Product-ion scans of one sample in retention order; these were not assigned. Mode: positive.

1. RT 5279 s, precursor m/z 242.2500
mz_array = [98.112, 125.032, 126.062, 136.091, 160.108, 181.041, 182.034, 183.081, 184.139, 185.035, 196.223, 197.120, 199.074, 200.136, 201.165, 208.114, 224.191, 225.225];
intensity_array = [0.07, 0.06, 0.07, 0.09, 0.10, 0.11, 0.84, 0.27, 0.31, 0.06, 0.46, 0.10, 0.07, 0.44, 0.06, 0.11, 1.00, 0.47];

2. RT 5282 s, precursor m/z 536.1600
mz_array = [147.065, 149.044, 167.055, 221.084, 223.063, 239.094, 281.050, 297.081, 299.061, 320.918, 326.965, 341.016, 344.975, 359.027, 415.035, 417.856, 476.869, 503.107];
intensity_array = [0.04, 0.46, 0.11, 0.12, 0.10, 0.06, 0.70, 0.03, 1.00, 0.03, 0.04, 0.09, 0.14, 0.16, 0.57, 0.07, 0.16, 0.10];

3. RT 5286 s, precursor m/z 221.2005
mz_array = [85.074, 112.100, 115.064, 123.116, 124.087, 127.124, 146.189, 162.050, 163.184, 177.216, 178.167, 179.188, 191.148, 193.218, 203.216, 204.222, 205.085, 206.254];
intensity_array = [0.02, 0.02, 0.06, 0.06, 0.05, 0.03, 0.04, 0.09, 0.06, 0.03, 0.07, 0.13, 0.02, 0.08, 1.00, 0.05, 0.03, 0.03];

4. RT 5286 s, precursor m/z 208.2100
mz_array = [166.158];
intensity_array = [1.00];

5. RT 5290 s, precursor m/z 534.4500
mz_array = [118.907, 139.082, 177.181, 188.092, 230.205, 288.906, 347.923, 362.745, 385.175, 415.858, 433.869, 465.476, 474.871, 475.869, 492.882];
intensity_array = [0.10, 0.11, 0.09, 0.12, 0.11, 0.23, 0.15, 0.10, 0.26, 0.34, 0.14, 0.09, 1.00, 0.29, 0.20];

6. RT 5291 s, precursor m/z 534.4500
mz_array = [385.360, 439.382, 446.472, 447.303, 449.372, 450.252, 472.503, 473.456, 474.481, 476.498, 489.398, 498.523, 499.524, 501.928, 516.473, 517.504, 518.446, 525.337];
intensity_array = [0.21, 0.05, 0.07, 0.07, 0.17, 0.07, 0.06, 0.06, 0.21, 0.06, 0.06, 0.16, 0.13, 0.06, 1.00, 0.70, 0.13, 0.09];

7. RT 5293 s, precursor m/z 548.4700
mz_array = [306.143, 391.372, 405.017, 417.738, 418.340, 463.208, 464.547, 471.410, 474.877, 475.562, 488.436, 489.361, 506.506, 530.437, 531.397, 532.323, 539.317, 540.047];
intensity_array = [0.09, 0.06, 0.07, 0.07, 0.07, 0.13, 0.07, 0.11, 0.14, 0.41, 0.21, 0.10, 0.07, 0.67, 1.00, 0.09, 0.13, 0.14];

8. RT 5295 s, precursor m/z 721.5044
mz_array = [373.209, 387.277, 447.394, 487.393, 492.403, 537.801, 581.248, 595.553, 606.606, 636.025, 661.386, 663.637, 678.309, 694.190, 703.110, 703.938, 704.739, 705.703];
intensity_array = [0.18, 0.17, 0.17, 0.18, 0.15, 0.13, 0.14, 0.46, 0.19, 0.23, 0.65, 0.61, 0.19, 0.12, 0.85, 1.00, 0.22, 0.15];

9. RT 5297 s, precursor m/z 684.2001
mz_array = [132.138, 149.044, 167.055, 221.083, 223.062, 225.042, 239.094, 281.050, 285.008, 299.060, 341.016, 355.069, 359.027, 400.984, 418.993, 429.087, 475.001, 552.605];
intensity_array = [0.08, 0.30, 0.06, 0.36, 0.06, 0.31, 0.18, 0.12, 0.20, 0.18, 0.63, 0.61, 1.00, 0.13, 0.06, 0.34, 0.06, 0.53];

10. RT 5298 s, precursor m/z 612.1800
mz_array = [149.044, 221.083, 223.080, 239.094, 241.090, 281.050, 283.047, 285.009, 286.009, 287.006, 299.060, 301.058, 355.069, 356.069, 357.066, 402.981, 417.033, 420.992];
intensity_array = [0.23, 0.27, 0.10, 0.17, 0.08, 0.11, 0.08, 0.21, 0.09, 0.18, 0.15, 0.12, 0.58, 0.37, 1.00, 0.14, 0.13, 0.08];

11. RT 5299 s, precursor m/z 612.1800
mz_array = [221.197, 223.188, 266.895, 281.049, 282.095, 283.137, 355.071, 356.077, 357.061, 371.201, 373.172, 417.122, 527.227, 552.351, 579.187, 593.686, 594.492, 595.384];
intensity_array = [0.03, 0.02, 0.01, 0.05, 0.02, 0.05, 0.52, 0.32, 1.00, 0.02, 0.03, 0.03, 0.03, 0.02, 0.10, 0.03, 0.09, 0.11];

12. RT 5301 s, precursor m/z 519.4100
mz_array = [281.059, 379.305, 427.079, 434.228, 443.263, 444.252, 445.529, 459.132, 460.162, 461.287, 462.377, 475.580, 477.094, 483.424, 501.435, 502.303, 503.215, 511.004];
intensity_array = [0.13, 0.07, 0.06, 0.09, 0.07, 0.06, 0.08, 0.18, 0.08, 0.21, 0.10, 0.06, 0.13, 0.11, 1.00, 0.32, 0.27, 0.14];

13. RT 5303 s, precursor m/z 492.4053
mz_array = [325.315, 343.280, 393.307, 404.354, 405.394, 411.364, 418.357, 419.378, 432.420, 433.271, 434.266, 447.444, 448.282, 456.376, 457.275, 474.364, 475.333, 483.489];
intensity_array = [0.10, 0.29, 0.08, 0.19, 0.12, 0.10, 0.07, 0.21, 0.26, 0.23, 0.14, 1.00, 0.12, 0.10, 0.08, 0.79, 0.77, 0.10];

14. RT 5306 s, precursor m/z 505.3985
mz_array = [223.261, 281.195, 282.184, 283.098, 355.306, 387.037, 417.274, 445.468, 447.422, 459.385, 463.350, 469.509, 470.451, 487.438, 488.368, 489.181, 496.274, 497.049];
intensity_array = [0.07, 0.12, 0.08, 0.10, 0.05, 0.06, 0.15, 0.28, 0.23, 0.09, 0.11, 0.17, 0.05, 1.00, 0.23, 0.06, 0.11, 0.43];

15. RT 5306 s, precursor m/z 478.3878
mz_array = [95.085, 109.101, 109.904, 163.829, 167.993, 249.994, 259.142, 263.899, 296.168, 304.903, 311.995, 322.914, 360.838, 418.859, 419.851, 436.452];
intensity_array = [0.08, 0.04, 0.04, 0.04, 0.06, 0.05, 0.04, 0.06, 0.04, 0.14, 0.04, 0.39, 0.37, 0.08, 1.00, 0.04];

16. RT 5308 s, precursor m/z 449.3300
mz_array = [85.094, 86.107, 141.126, 142.189, 143.153, 289.243, 290.244, 291.232, 308.248, 309.246, 389.425, 391.435, 403.472, 413.495, 414.309, 431.392, 432.355, 433.226];
intensity_array = [0.22, 0.10, 0.61, 0.46, 0.15, 0.20, 0.81, 0.57, 0.22, 0.26, 0.24, 0.13, 0.08, 0.08, 0.09, 1.00, 0.23, 0.15];

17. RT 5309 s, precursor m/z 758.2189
mz_array = [147.065, 149.044, 167.054, 184.073, 221.083, 225.042, 239.094, 281.050, 283.263, 285.008, 299.060, 324.986, 326.963, 341.016, 344.975, 355.068, 359.027, 415.035];
intensity_array = [0.08, 0.84, 0.17, 1.00, 0.41, 0.37, 0.19, 0.64, 0.05, 0.23, 0.85, 0.06, 0.12, 0.38, 0.31, 0.18, 0.60, 0.20];

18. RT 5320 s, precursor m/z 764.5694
mz_array = [508.981, 579.723, 623.748, 640.717, 663.070, 679.500, 680.471, 685.701, 702.729, 704.064, 704.788, 705.443, 706.816, 719.628, 729.716, 734.666, 746.796, 747.670];
intensity_array = [0.34, 0.12, 0.22, 0.17, 0.20, 0.34, 0.17, 0.16, 0.14, 0.12, 0.19, 0.31, 0.20, 0.14, 0.17, 0.13, 1.00, 0.63];

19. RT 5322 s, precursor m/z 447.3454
mz_array = [83.089, 85.098, 99.048, 141.094, 148.932, 289.111, 307.173, 429.142, 430.204, 431.133];
intensity_array = [0.02, 0.18, 0.15, 0.64, 0.05, 1.00, 0.28, 0.02, 0.01, 0.06];

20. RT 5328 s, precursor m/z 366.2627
mz_array = [109.061, 199.098, 277.102, 278.128, 279.200, 303.169, 306.212, 307.226, 308.220, 309.076, 309.993, 322.356, 323.173, 324.735, 330.245, 338.336, 348.295, 349.266];
intensity_array = [0.05, 0.06, 0.07, 0.08, 0.10, 0.05, 0.29, 0.11, 0.08, 0.08, 0.06, 0.07, 0.05, 0.06, 0.07, 0.05, 1.00, 0.48];

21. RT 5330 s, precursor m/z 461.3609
mz_array = [85.119, 97.109, 99.131, 113.140, 141.112, 149.071, 155.112, 289.149, 300.283, 303.236, 307.164, 321.245, 375.984, 401.360, 403.299, 405.361, 443.374, 444.233];
intensity_array = [0.27, 0.05, 0.35, 0.07, 0.68, 0.09, 0.50, 1.00, 0.05, 0.62, 0.36, 0.25, 0.05, 0.09, 0.10, 0.07, 0.42, 0.13];

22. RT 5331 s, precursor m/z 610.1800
mz_array = [149.044, 167.055, 221.084, 239.094, 266.998, 281.050, 285.009, 296.331, 297.333, 299.061, 344.976, 352.392, 353.396, 355.069, 400.984, 415.035, 418.994, 591.661];
intensity_array = [0.16, 0.04, 0.25, 0.14, 0.05, 0.15, 0.26, 0.04, 0.04, 0.20, 0.05, 0.03, 0.04, 1.00, 0.11, 0.10, 0.07, 0.06];

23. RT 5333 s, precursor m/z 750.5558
mz_array = [361.304, 390.448, 522.550, 591.455, 618.537, 626.660, 630.618, 652.740, 654.986, 663.827, 665.457, 690.661, 705.640, 708.125, 714.891, 732.674, 733.470, 734.526];
intensity_array = [0.13, 0.31, 0.14, 0.13, 0.15, 0.16, 0.15, 0.15, 0.16, 0.40, 0.23, 0.67, 0.25, 0.15, 0.15, 1.00, 0.33, 0.15];

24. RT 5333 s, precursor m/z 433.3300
mz_array = [98.984, 100.988, 149.023, 208.952, 210.950, 212.946, 320.918, 322.915];
intensity_array = [1.00, 0.01, 0.04, 0.21, 0.25, 0.03, 0.04, 0.03];

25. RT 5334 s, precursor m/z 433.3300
mz_array = [85.085, 99.074, 127.020, 141.161, 149.028, 154.162, 210.989, 275.108, 289.149, 293.248, 307.288, 318.907, 320.953, 322.919, 373.348, 375.287, 415.354, 416.296];
intensity_array = [0.18, 0.12, 0.20, 0.30, 0.11, 0.06, 0.08, 0.44, 0.39, 0.13, 0.09, 0.06, 1.00, 0.64, 0.05, 0.06, 0.33, 0.29];

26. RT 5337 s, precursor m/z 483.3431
mz_array = [227.202, 284.233, 295.255, 329.246, 343.337, 351.284, 365.102, 366.406, 409.369, 423.363, 424.378, 425.249, 439.249, 441.373, 447.496, 465.341, 466.406, 475.157];
intensity_array = [0.11, 0.07, 0.10, 0.20, 0.10, 0.07, 0.06, 0.06, 0.12, 0.40, 0.09, 0.18, 0.07, 0.11, 0.14, 1.00, 0.83, 0.22];

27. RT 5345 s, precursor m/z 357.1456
mz_array = [115.088, 133.143, 154.129, 209.056, 245.218, 257.178, 259.152, 265.232, 269.230, 281.234, 297.295, 298.260, 299.248, 313.330, 321.279, 338.749, 339.364, 340.227];
intensity_array = [0.28, 0.12, 0.14, 0.09, 0.48, 0.09, 0.10, 0.13, 0.09, 0.08, 0.29, 0.21, 0.10, 0.08, 0.13, 0.32, 1.00, 0.35];

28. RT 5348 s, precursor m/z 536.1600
mz_array = [147.065, 149.044, 167.055, 221.084, 223.063, 239.094, 281.050, 297.081, 299.061, 320.918, 326.965, 341.017, 344.975, 359.027, 415.035, 417.856, 476.869, 503.106];
intensity_array = [0.05, 0.44, 0.10, 0.10, 0.11, 0.06, 0.68, 0.02, 1.00, 0.03, 0.05, 0.09, 0.13, 0.16, 0.58, 0.07, 0.16, 0.10];

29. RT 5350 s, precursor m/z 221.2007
mz_array = [118.144, 119.096, 135.089, 137.895, 149.124, 153.097, 161.205, 163.120, 165.102, 175.217, 178.166, 179.107, 180.025, 185.148, 193.189, 193.924, 203.142, 204.031];
intensity_array = [0.16, 0.04, 0.05, 0.07, 0.05, 0.07, 0.14, 0.14, 0.12, 0.10, 0.04, 0.21, 0.08, 0.06, 0.12, 0.05, 1.00, 0.16];

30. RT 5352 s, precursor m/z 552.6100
mz_array = [296.333, 297.362, 313.162, 467.278, 492.440, 493.411, 496.357, 534.623, 535.628];
intensity_array = [0.45, 0.19, 0.17, 0.07, 0.07, 0.08, 0.19, 1.00, 0.76];

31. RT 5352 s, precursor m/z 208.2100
mz_array = [166.159];
intensity_array = [1.00];

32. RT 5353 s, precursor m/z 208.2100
mz_array = [120.091, 124.145, 131.135, 135.128, 149.155, 150.143, 152.183, 153.147, 166.217, 167.083, 180.182, 190.207, 191.180, 193.124];
intensity_array = [0.08, 0.10, 0.04, 0.09, 0.06, 0.15, 0.07, 0.04, 0.35, 0.14, 0.04, 1.00, 0.21, 0.13];

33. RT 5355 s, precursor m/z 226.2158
mz_array = [86.123, 99.051, 100.094, 127.169, 136.102, 141.126, 150.134, 150.966, 154.137, 155.145, 166.089, 167.155, 169.203, 180.157, 184.223, 193.211, 208.207, 209.150];
intensity_array = [0.43, 0.03, 0.30, 0.03, 0.03, 0.26, 0.23, 0.02, 0.03, 0.04, 1.00, 0.79, 0.02, 0.04, 0.05, 0.02, 0.21, 0.18];

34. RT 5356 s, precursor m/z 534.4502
mz_array = [95.085, 124.075, 221.918, 247.959, 288.907, 306.917, 322.910, 326.693, 347.921, 356.846, 385.179, 415.859, 474.869, 475.873, 492.882, 534.443];
intensity_array = [0.13, 0.17, 0.11, 0.10, 0.19, 0.15, 0.18, 0.11, 0.30, 0.17, 0.30, 0.45, 1.00, 0.21, 0.46, 0.27];

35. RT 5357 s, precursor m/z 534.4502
mz_array = [385.192, 420.190, 445.389, 447.393, 450.244, 462.106, 472.366, 474.057, 474.750, 475.476, 476.261, 489.593, 490.682, 498.724, 499.430, 516.527, 517.364, 525.598];
intensity_array = [0.33, 0.08, 0.11, 0.14, 0.10, 0.09, 0.09, 0.51, 0.13, 0.15, 0.30, 0.08, 0.10, 0.22, 0.27, 1.00, 0.73, 0.29];

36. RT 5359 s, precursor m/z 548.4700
mz_array = [306.202, 362.101, 380.175, 399.271, 461.474, 462.437, 463.281, 471.445, 475.331, 476.125, 488.233, 489.364, 490.552, 506.345, 513.583, 529.781, 530.556, 531.454];
intensity_array = [0.12, 0.18, 0.09, 0.10, 0.09, 0.10, 0.11, 0.17, 1.00, 0.11, 0.15, 0.26, 0.18, 0.09, 0.21, 0.11, 0.74, 0.91];

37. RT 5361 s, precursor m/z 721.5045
mz_array = [339.377, 437.342, 465.349, 469.391, 537.333, 571.775, 594.304, 595.351, 636.234, 643.372, 647.691, 661.620, 663.426, 664.047, 685.521, 686.491, 703.491, 704.553];
intensity_array = [0.18, 0.15, 0.19, 0.15, 0.15, 0.22, 0.18, 0.32, 0.16, 0.19, 0.30, 0.54, 0.16, 0.16, 0.32, 0.15, 1.00, 0.59];

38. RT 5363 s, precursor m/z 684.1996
mz_array = [132.138, 149.044, 167.055, 221.083, 223.063, 225.042, 239.094, 266.997, 281.050, 285.008, 299.060, 341.016, 355.069, 359.027, 400.984, 429.087, 475.003, 552.606];
intensity_array = [0.07, 0.30, 0.06, 0.32, 0.06, 0.26, 0.19, 0.05, 0.12, 0.22, 0.20, 0.64, 0.61, 1.00, 0.11, 0.41, 0.06, 0.47];

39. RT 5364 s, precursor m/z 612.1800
mz_array = [149.044, 221.083, 222.084, 223.081, 239.094, 281.050, 283.047, 285.009, 286.009, 287.005, 299.061, 301.057, 355.069, 356.069, 357.066, 402.981, 417.034, 420.993];
intensity_array = [0.24, 0.28, 0.08, 0.14, 0.17, 0.11, 0.09, 0.24, 0.09, 0.18, 0.20, 0.13, 0.63, 0.36, 1.00, 0.13, 0.12, 0.08];

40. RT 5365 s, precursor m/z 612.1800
mz_array = [221.067, 222.057, 223.085, 281.090, 282.137, 283.073, 355.113, 356.097, 357.064, 357.953, 371.260, 373.120, 527.322, 552.497, 579.165, 593.879, 594.628, 595.403];
intensity_array = [0.06, 0.02, 0.02, 0.05, 0.02, 0.05, 0.58, 0.38, 1.00, 0.04, 0.05, 0.06, 0.05, 0.03, 0.09, 0.04, 0.09, 0.10];

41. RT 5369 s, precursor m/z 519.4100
mz_array = [281.068, 299.027, 311.268, 379.397, 431.362, 434.225, 445.499, 447.496, 457.473, 459.388, 460.381, 461.234, 475.446, 477.486, 501.416, 502.435, 503.317, 511.204];
intensity_array = [0.16, 0.06, 0.08, 0.06, 0.07, 0.11, 0.10, 0.09, 0.07, 0.22, 0.08, 0.21, 0.08, 0.12, 1.00, 0.37, 0.19, 0.07];

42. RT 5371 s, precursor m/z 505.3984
mz_array = [283.117, 333.103, 389.391, 405.413, 407.274, 417.328, 420.200, 443.516, 445.393, 447.393, 463.231, 469.461, 477.396, 487.568, 488.563, 496.300, 496.972, 497.655];
intensity_array = [0.15, 0.05, 0.07, 0.06, 0.06, 0.13, 0.08, 0.06, 0.38, 0.21, 0.09, 0.13, 0.06, 1.00, 0.15, 0.05, 0.32, 0.08];

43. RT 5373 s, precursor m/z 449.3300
mz_array = [141.138, 149.167, 239.168, 279.273, 290.232, 291.236, 307.305, 308.324, 309.288, 337.395, 375.232, 389.364, 391.366, 413.486, 422.364, 431.423, 432.431, 433.269];
intensity_array = [0.49, 0.05, 0.05, 0.05, 0.65, 0.50, 0.05, 0.19, 0.30, 0.05, 0.06, 0.21, 0.14, 0.06, 0.04, 1.00, 0.29, 0.12];

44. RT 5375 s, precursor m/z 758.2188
mz_array = [125.000, 147.065, 149.044, 167.055, 184.073, 221.084, 225.042, 239.094, 266.998, 281.050, 285.008, 299.060, 326.964, 341.016, 344.976, 355.068, 359.027, 415.035];
intensity_array = [0.05, 0.05, 0.84, 0.21, 0.99, 0.42, 0.39, 0.22, 0.07, 0.70, 0.28, 1.00, 0.13, 0.37, 0.37, 0.20, 0.69, 0.21];

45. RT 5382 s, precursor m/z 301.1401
mz_array = [147.143, 162.213, 171.097, 179.063, 191.035, 209.150, 217.128, 228.751, 239.180, 243.200, 245.160, 255.271, 256.275, 257.303, 259.132, 273.298, 283.256, 284.267];
intensity_array = [0.05, 0.05, 0.12, 0.06, 0.06, 0.11, 0.07, 0.14, 0.08, 0.06, 0.14, 0.34, 0.09, 0.19, 0.27, 0.15, 1.00, 0.12];

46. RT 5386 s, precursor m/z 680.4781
mz_array = [324.380, 479.705, 530.439, 536.639, 593.818, 618.056, 620.353, 621.400, 622.692, 623.498, 624.527, 635.617, 636.564, 637.802, 645.687, 653.013, 662.523, 663.562];
intensity_array = [0.11, 0.09, 0.07, 0.08, 0.26, 0.07, 0.17, 0.18, 0.11, 0.11, 0.30, 0.07, 0.13, 0.07, 0.17, 0.09, 1.00, 0.99];

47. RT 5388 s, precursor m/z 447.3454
mz_array = [85.096, 99.113, 141.103, 141.870, 149.054, 287.293, 289.132, 307.195, 429.475, 431.114];
intensity_array = [0.19, 0.15, 0.71, 0.02, 0.06, 0.01, 1.00, 0.34, 0.02, 0.06];

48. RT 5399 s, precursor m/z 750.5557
mz_array = [361.691, 390.358, 495.396, 530.530, 626.690, 627.863, 665.492, 690.528, 691.536, 692.605, 707.778, 714.590, 715.733, 721.038, 732.623, 733.536, 741.519, 744.886];
intensity_array = [0.11, 0.16, 0.10, 0.13, 0.17, 0.12, 0.37, 0.46, 0.27, 0.18, 0.18, 0.24, 0.14, 0.16, 1.00, 0.59, 0.14, 0.12];

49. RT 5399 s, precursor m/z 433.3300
mz_array = [98.984, 106.877, 109.101, 133.086, 149.023, 154.119, 172.976, 208.952, 210.949, 212.946, 320.917, 322.915];
intensity_array = [1.00, 0.02, 0.01, 0.01, 0.04, 0.01, 0.01, 0.19, 0.23, 0.02, 0.04, 0.02];

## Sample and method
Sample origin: Homo sapiens
Acquired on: LTQ Orbitrap Velos
Study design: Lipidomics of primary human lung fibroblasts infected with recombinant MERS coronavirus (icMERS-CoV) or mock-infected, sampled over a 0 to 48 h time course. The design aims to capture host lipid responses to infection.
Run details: material: primary lung fibroblasts; treatment: icMERS-CoV infection; method: lipidomics LC-MS/MS, HSST3 column, positive mode; time: 0 h
Project: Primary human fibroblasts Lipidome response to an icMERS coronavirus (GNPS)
